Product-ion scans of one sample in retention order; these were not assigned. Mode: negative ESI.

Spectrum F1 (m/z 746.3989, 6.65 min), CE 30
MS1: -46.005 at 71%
746.4199: 999
746.3880: 708

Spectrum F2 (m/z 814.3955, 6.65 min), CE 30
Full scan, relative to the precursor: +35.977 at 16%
814.4050: 999
814.4300: 588
814.3747: 176
814.5309: 118

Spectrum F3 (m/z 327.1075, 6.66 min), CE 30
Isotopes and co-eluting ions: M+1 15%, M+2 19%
208.0222: 999
265.1489: 346
126.0169: 301
180.0184: 270
240.0264: 138
59.0152: 137
126.0564: 125
141.0112: 106
61.9880: 97
112.0393: 95
196.0453: 94
265.1308: 73
178.0156: 60
166.0356: 58
128.0338: 51
96.9588: 44
139.0212: 40
168.0115: 29

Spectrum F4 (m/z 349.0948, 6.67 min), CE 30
248.9839: 999
260.9156: 682

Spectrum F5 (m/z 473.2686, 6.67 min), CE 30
473.2710: 999
429.2610: 340
443.2473: 276
429.2404: 272
443.2695: 69
61.9847: 26

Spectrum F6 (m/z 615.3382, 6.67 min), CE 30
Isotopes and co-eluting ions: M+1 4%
615.3463: 999
585.3171: 65

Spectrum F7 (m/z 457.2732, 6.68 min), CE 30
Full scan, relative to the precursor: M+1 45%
457.2722: 999
223.1066: 126
88.0399: 73
179.1136: 72
127.0511: 44
395.2776: 44
375.9729: 42
144.1141: 39
145.0935: 29
158.0911: 28
141.0190: 26
372.8692: 25
330.9067: 24
216.1403: 19
59.0176: 19
413.2737: 18
413.2936: 18
404.3674: 18

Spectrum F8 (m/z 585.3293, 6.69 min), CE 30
585.3318: 999
423.1801: 62
145.0663: 23
541.8461: 22
440.2040: 20
357.2245: 18

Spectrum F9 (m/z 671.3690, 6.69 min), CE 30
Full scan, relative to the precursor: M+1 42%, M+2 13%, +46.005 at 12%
627.3489: 999
671.3707: 785
583.3035: 340
583.3293: 244

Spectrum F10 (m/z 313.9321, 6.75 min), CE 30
61.9888: 999
229.9232: 61
59.0168: 50

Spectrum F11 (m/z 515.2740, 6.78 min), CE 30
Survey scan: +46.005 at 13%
256.1178: 999
515.2691: 708
128.0374: 401
480.1966: 311
228.9478: 300
400.1897: 284
173.1074: 224
370.1312: 218
228.8098: 215
226.1346: 213
212.1414: 207
223.9817: 191
497.2694: 190
478.8921: 186
61.9909: 168
145.0934: 137
143.9867: 136
242.0756: 132

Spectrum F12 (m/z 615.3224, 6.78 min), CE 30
597.3048: 999
585.3264: 247
527.2451: 176
344.1997: 142
571.3016: 122
526.2355: 117
141.0186: 106
141.0100: 30

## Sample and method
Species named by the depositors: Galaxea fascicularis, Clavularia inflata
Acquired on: ABI Sciex 6600 TripleTOF
Preparation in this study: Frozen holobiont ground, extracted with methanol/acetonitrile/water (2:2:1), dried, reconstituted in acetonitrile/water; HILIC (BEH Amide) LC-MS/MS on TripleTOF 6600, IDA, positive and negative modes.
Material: whole coral holobiont
Treatment: heat stress (33 °C)
Method: HILIC, negative mode
Time: 72 h
Title: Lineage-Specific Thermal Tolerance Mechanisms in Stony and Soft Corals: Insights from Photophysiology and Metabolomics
